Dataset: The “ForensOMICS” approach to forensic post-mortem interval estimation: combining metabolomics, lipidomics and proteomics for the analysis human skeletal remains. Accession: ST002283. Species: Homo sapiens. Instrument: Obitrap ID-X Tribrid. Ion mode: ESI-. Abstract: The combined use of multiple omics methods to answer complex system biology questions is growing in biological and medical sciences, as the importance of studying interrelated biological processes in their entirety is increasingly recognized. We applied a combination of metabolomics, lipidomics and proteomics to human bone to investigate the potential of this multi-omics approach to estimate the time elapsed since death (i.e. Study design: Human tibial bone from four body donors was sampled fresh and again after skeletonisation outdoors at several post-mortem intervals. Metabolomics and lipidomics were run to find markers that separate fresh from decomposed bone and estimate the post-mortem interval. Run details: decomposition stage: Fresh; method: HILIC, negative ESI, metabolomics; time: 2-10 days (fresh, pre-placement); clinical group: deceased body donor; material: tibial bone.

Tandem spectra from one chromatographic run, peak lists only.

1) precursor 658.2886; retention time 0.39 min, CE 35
100.9330; 15 / 150.0770; 9 / 199.1094; 8 / 210.1801; 10 / 211.9736; 11 / 266.1288; 8 / 375.2376; 12 / 480.2955; 100 / 612.3925; 69

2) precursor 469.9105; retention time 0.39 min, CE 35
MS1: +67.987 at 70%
100.9128; 34 / 129.9749; 100 / 155.0145; 36 / 198.0545; 38 / 285.1417; 38 / 307.8794; 35 / 340.2569; 35 / 437.0740; 40

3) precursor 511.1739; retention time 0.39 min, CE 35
102.9562; 58 / 104.9433; 25 / 112.9850; 32 / 212.1528; 23 / 238.9292; 35 / 285.2866; 27 / 304.7699; 25 / 315.0613; 50 / 333.0717; 100 / 465.1687; 61

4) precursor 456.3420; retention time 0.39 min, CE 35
91.9441; 26 / 148.9476; 27 / 179.2224; 24 / 249.8574; 25 / 283.8316; 29 / 392.2346; 100 / 410.2440; 70

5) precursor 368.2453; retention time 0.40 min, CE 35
73.0142; 20 / 104.9393; 17 / 156.9977; 23 / 199.0452; 20 / 224.0764; 58 / 250.2740; 22 / 296.0969; 53 / 324.0916; 100

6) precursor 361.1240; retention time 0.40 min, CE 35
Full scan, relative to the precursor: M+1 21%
61.9878; 100 / 68.0195; 5 / 153.9884; 5 / 157.0112; 6 / 212.9887; 6 / 216.9993; 5 / 269.1778; 5 / 273.9832; 6 / 326.0392; 5

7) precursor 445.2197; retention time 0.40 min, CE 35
68.9223; 5 / 68.9952; 37 / 104.9531; 7 / 112.9849; 100 / 213.1121; 6 / 260.8702; 6 / 380.9764; 7

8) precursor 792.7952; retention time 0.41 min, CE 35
93.9738; 39 / 96.9950; 46 / 111.9462; 47 / 114.1094; 55 / 126.8690; 87 / 147.1269; 62 / 172.1187; 69 / 183.1603; 80 / 258.7161; 74 / 311.3029; 84 / 452.8599; 100 / 616.7433; 88

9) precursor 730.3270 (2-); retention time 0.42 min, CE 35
147.2551; 22 / 147.2820; 26 / 147.2901; 39 / 147.3000; 34 / 147.3087; 100 / 147.3190; 85 / 147.3274; 60 / 147.3370; 31 / 149.4281; 22 / 158.9748; 47 / 165.6580; 26 / 166.2452; 24 / 173.4012; 98 / 173.4106; 93 / 180.7029; 26 / 185.1398; 27 / 196.7793; 24 / 201.6219; 28 / 202.2562; 25 / 232.5469; 30 / 262.9886; 25 / 264.4839; 35 / 341.9225; 31 / 348.4458; 33 / 398.5662; 30 / 462.2816; 52 / 552.3368; 40 / 684.4326; 50

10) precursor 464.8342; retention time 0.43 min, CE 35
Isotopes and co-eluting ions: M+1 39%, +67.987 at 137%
81.0022; 16 / 149.1538; 18 / 182.0747; 17 / 211.9411; 22 / 260.8721; 100 / 328.8600; 57 / 362.3480; 23

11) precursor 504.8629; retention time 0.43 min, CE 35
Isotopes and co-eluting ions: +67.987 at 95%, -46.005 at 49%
97.0670; 59 / 101.0806; 55 / 113.0754; 55 / 164.9260; 100 / 174.9552; 86 / 314.9402; 69

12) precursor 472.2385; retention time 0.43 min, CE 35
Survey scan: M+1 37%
126.0939; 98 / 127.1121; 90 / 207.8160; 92 / 214.2681; 95 / 263.3200; 90 / 274.8581; 87 / 369.0343; 85 / 438.7295; 100

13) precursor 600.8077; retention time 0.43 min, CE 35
182.2278; 35 / 191.7828; 30 / 222.2268; 28 / 260.8722; 100 / 328.8598; 89 / 339.2810; 31 / 464.8352; 54 / 470.0625; 37 / 474.2574; 32

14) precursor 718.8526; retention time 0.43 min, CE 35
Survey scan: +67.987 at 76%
101.9220; 60 / 174.9560; 100 / 242.9438; 73 / 256.8502; 68 / 414.1914; 61 / 478.0164; 71 / 537.9966; 65

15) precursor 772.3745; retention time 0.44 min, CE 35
100.9332; 88 / 151.1415; 52 / 158.9746; 100 / 163.7934; 63 / 308.8112; 80 / 549.5947; 76 / 632.4661; 89 / 725.1621; 86

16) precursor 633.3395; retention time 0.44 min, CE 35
79.8732; 83 / 112.9246; 96 / 145.8285; 77 / 170.9704; 90 / 215.8547; 100 / 338.0201; 85 / 340.6838; 79 / 387.4574; 85 / 592.7426; 79

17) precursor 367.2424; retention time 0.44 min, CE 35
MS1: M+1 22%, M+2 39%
103.9633; 19 / 140.0924; 20 / 161.8221; 18 / 199.0454; 25 / 224.0760; 54 / 296.0972; 45 / 324.0919; 100

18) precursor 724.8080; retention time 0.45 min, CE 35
112.9858; 57 / 236.1413; 47 / 248.8999; 100 / 298.8098; 52 / 316.8871; 89 / 321.1660; 45 / 452.8620; 62 / 544.7667; 48 / 692.6891; 49 / 694.9272; 63

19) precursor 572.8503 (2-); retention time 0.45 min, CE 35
114.3369; 11 / 127.7804; 11 / 131.4171; 14 / 136.4170; 13 / 147.2634; 15 / 147.2893; 23 / 147.2976; 24 / 147.3064; 49 / 147.3169; 58 / 147.3251; 20 / 147.3354; 21 / 147.3421; 19 / 164.9263; 22 / 165.7449; 15 / 173.4088; 100 / 174.9546; 21 / 243.1414; 15 / 243.4184; 15 / 270.6435; 19 / 271.4174; 17 / 299.2061; 19 / 316.3813; 18 / 333.9946; 16 / 363.5468; 17 / 368.8896; 23 / 395.1073; 19 / 480.2945; 19 / 526.3376; 37

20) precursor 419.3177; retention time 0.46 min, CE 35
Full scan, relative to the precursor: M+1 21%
82.0403; 26 / 89.0237; 100 / 148.9561; 28 / 210.8384; 23 / 331.2656; 26 / 357.2817; 31

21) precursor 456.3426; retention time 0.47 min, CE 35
227.9371; 21 / 251.2766; 24 / 392.2344; 100 / 410.2453; 94 / 415.0831; 20

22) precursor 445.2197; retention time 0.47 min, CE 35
68.9952; 33 / 104.9532; 5 / 112.9849; 100 / 172.9399; 4 / 231.9422; 5 / 379.7998; 4

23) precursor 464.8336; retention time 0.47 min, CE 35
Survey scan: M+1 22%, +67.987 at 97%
102.9803; 15 / 105.1164; 15 / 153.1857; 16 / 260.8720; 100 / 328.8594; 40 / 396.8449; 23 / 443.8211; 15

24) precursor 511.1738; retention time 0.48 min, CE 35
102.9563; 65 / 104.1148; 17 / 112.9849; 28 / 238.9305; 28 / 306.9181; 22 / 315.0607; 25 / 328.8682; 31 / 333.0718; 100 / 458.0139; 23 / 465.1687; 74

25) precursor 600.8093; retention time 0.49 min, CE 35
91.0337; 34 / 181.1333; 39 / 214.7724; 40 / 260.8714; 51 / 311.7029; 31 / 328.8591; 100 / 329.9937; 33 / 331.1133; 38 / 396.8470; 74 / 573.3738; 37 / 596.6957; 32

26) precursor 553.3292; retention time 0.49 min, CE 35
100.9329; 67 / 131.8531; 31 / 158.9747; 100 / 288.8379; 34 / 404.0231; 34 / 484.0463; 41 / 518.1295; 32

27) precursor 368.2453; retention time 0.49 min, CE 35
92.9273; 17 / 125.1638; 14 / 145.1673; 15 / 156.9976; 19 / 190.8671; 18 / 199.0448; 36 / 224.0762; 67 / 268.0645; 25 / 296.0967; 46 / 324.0916; 100

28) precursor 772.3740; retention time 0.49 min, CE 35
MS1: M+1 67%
98.0997; 34 / 100.9330; 83 / 108.0343; 51 / 158.9742; 97 / 211.8967; 64 / 230.8987; 67 / 260.0123; 58 / 277.1857; 59 / 333.0915; 57 / 376.7356; 54 / 462.2809; 75 / 550.7593; 64 / 594.3818; 100

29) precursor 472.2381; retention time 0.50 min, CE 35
100.8742; 100 / 152.0161; 70 / 160.8595; 72 / 238.1107; 81 / 248.0432; 68 / 267.2747; 69 / 341.1911; 74 / 352.6590; 85

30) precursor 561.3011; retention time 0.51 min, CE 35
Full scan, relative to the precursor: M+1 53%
104.9332; 83 / 155.1689; 68 / 185.0724; 70 / 304.3197; 67 / 327.2849; 63 / 346.7376; 81 / 374.7073; 76 / 395.0917; 71 / 404.4152; 66 / 450.4532; 93 / 522.9833; 100

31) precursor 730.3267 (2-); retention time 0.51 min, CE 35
141.6821; 11 / 147.2952; 22 / 147.3040; 26 / 147.3131; 58 / 147.3228; 26 / 147.3313; 14 / 147.3588; 11 / 147.3749; 11 / 158.9749; 37 / 162.7753; 11 / 173.4056; 100 / 180.9143; 11 / 195.9018; 13 / 258.8217; 13 / 350.8099; 13 / 371.3379; 14 / 449.2911; 13 / 552.3344; 34 / 594.3783; 22 / 684.4293; 38 / 1398.7013; 17

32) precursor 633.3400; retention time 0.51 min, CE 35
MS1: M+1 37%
108.0526; 83 / 133.9630; 75 / 144.0261; 92 / 169.1890; 85 / 358.7786; 100 / 373.1260; 90 / 381.0087; 90 / 452.7534; 87 / 607.0434; 96 / 618.9815; 92

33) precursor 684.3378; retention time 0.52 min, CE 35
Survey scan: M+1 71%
95.9880; 39 / 98.8729; 41 / 112.9849; 100 / 117.0510; 42 / 189.0153; 49 / 395.3263; 48 / 479.7497; 42 / 544.4672; 52 / 551.1225; 47 / 585.9268; 44

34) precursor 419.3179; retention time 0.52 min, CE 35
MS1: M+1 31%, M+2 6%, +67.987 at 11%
77.1049; 15 / 86.9251; 18 / 89.0238; 100 / 104.9599; 25 / 136.8332; 15 / 148.9556; 31 / 275.1118; 16 / 313.9531; 18 / 357.2816; 31 / 375.2729; 23

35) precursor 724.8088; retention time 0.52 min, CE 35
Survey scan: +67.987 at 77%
104.9170; 74 / 112.9856; 64 / 112.9920; 47 / 248.8998; 88 / 308.7593; 51 / 316.8870; 98 / 384.8761; 100 / 452.8647; 65 / 585.4556; 50 / 611.5609; 62

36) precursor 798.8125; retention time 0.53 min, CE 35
101.9369; 36 / 102.9423; 31 / 103.0124; 30 / 109.9368; 31 / 112.9846; 49 / 139.9379; 45 / 213.0144; 58 / 254.9153; 100 / 255.2018; 58 / 260.2669; 58 / 285.9130; 59 / 322.8422; 70 / 411.0798; 64 / 496.4615; 62

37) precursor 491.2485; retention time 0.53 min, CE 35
69.9826; 7 / 91.0309; 8 / 100.9330; 100 / 115.9199; 43 / 136.9794; 7 / 158.1423; 8 / 158.9747; 73 / 252.1438; 7 / 286.0125; 9 / 326.2994; 8 / 331.2657; 12 / 423.8974; 9 / 428.7751; 8 / 445.3519; 9 / 453.7695; 9

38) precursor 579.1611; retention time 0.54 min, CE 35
92.0860; 40 / 102.9564; 100 / 104.9573; 39 / 112.9850; 77 / 219.9307; 44 / 238.0295; 43 / 238.8700; 52 / 238.9307; 57 / 265.0638; 47 / 290.7440; 46 / 311.0004; 39 / 442.8316; 45 / 546.6288; 44

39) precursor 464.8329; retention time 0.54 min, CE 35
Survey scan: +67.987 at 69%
102.0135; 16 / 157.1427; 15 / 158.0937; 13 / 218.9311; 14 / 260.8719; 100 / 328.8587; 28 / 372.9913; 13 / 445.0685; 15

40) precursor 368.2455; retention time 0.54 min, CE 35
199.0446; 23 / 209.8407; 19 / 211.9189; 19 / 224.0756; 54 / 268.0657; 27 / 296.0966; 63 / 324.0917; 100

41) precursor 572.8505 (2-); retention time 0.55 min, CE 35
121.6231; 7 / 122.4344; 8 / 134.6088; 7 / 144.4913; 7 / 144.4982; 8 / 164.9266; 10 / 165.8343; 8 / 172.9200; 8 / 173.4050; 100 / 174.4020; 8 / 183.7094; 8 / 210.3702; 8 / 222.7576; 9 / 223.4604; 10 / 245.6631; 9 / 380.0670; 10 / 526.3321; 13 / 569.1090; 11

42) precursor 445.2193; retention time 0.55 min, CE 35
68.9952; 40 / 104.9532; 9 / 112.9849; 100 / 146.9124; 5 / 166.1349; 5 / 268.8495; 5 / 418.4790; 6

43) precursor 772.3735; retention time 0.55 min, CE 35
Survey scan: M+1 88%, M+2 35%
85.0186; 26 / 104.8553; 47 / 115.9199; 44 / 120.9672; 58 / 158.9746; 100 / 331.8948; 57 / 462.2852; 97 / 489.1586; 57 / 586.6605; 61 / 594.3778; 57 / 604.7010; 59 / 716.9259; 62 / 719.3833; 54

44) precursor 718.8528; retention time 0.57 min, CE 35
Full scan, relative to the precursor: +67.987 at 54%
174.9566; 100 / 250.7681; 41 / 268.7248; 36 / 601.5858; 36

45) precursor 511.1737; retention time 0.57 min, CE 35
102.9564; 42 / 112.9852; 19 / 136.1772; 15 / 167.1503; 18 / 170.9438; 17 / 177.0385; 16 / 204.2168; 16 / 238.9304; 34 / 270.2025; 18 / 306.9182; 22 / 315.0613; 30 / 333.0722; 100 / 349.0728; 22 / 374.8463; 18 / 396.8349; 17 / 433.7054; 17 / 465.1690; 71

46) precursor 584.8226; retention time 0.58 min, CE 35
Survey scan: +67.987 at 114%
244.8868; 100 / 262.0596; 41 / 294.9906; 43 / 380.8596; 44 / 477.4128; 54 / 490.3482; 44 / 563.4913; 47 / 580.5416; 44

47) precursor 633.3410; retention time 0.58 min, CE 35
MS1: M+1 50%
100.9653; 88 / 119.9211; 88 / 138.1436; 75 / 194.9267; 84 / 420.6705; 99 / 421.4713; 99 / 431.4010; 85 / 444.1322; 90 / 589.5850; 100

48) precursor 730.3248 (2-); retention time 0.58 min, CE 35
131.2608; 6 / 154.6658; 10 / 158.9748; 16 / 161.9158; 8 / 161.9434; 9 / 173.4030; 100 / 173.4122; 22 / 195.3555; 8 / 245.3343; 10 / 268.3347; 11 / 272.4964; 10 / 282.7108; 10 / 293.8788; 12 / 382.2085; 12 / 552.3336; 18 / 594.3790; 13 / 684.4304; 43 / 1069.4641; 11

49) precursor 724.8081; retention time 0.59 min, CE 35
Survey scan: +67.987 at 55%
104.9536; 50 / 132.8544; 56 / 141.1866; 48 / 217.1156; 61 / 248.9004; 100 / 267.9815; 52 / 275.2667; 53 / 306.2146; 46 / 316.8868; 59 / 384.8763; 72 / 452.8635; 84 / 488.7532; 60 / 513.6727; 54 / 520.8508; 89

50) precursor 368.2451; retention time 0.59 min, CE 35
69.9025; 21 / 117.0941; 23 / 171.1276; 22 / 183.0497; 36 / 199.0447; 40 / 224.0761; 83 / 243.0908; 21 / 268.0646; 25 / 296.0965; 74 / 309.0081; 27 / 317.7333; 24 / 324.0915; 100

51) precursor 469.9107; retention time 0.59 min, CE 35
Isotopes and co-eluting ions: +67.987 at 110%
78.8693; 11 / 79.3931; 14 / 80.7852; 11 / 84.5470; 13 / 109.1814; 11 / 109.3045; 11 / 112.5684; 11 / 122.0376; 13 / 129.9751; 40 / 146.4528; 12 / 160.5987; 12 / 173.4003; 28 / 173.4093; 100 / 180.6038; 11
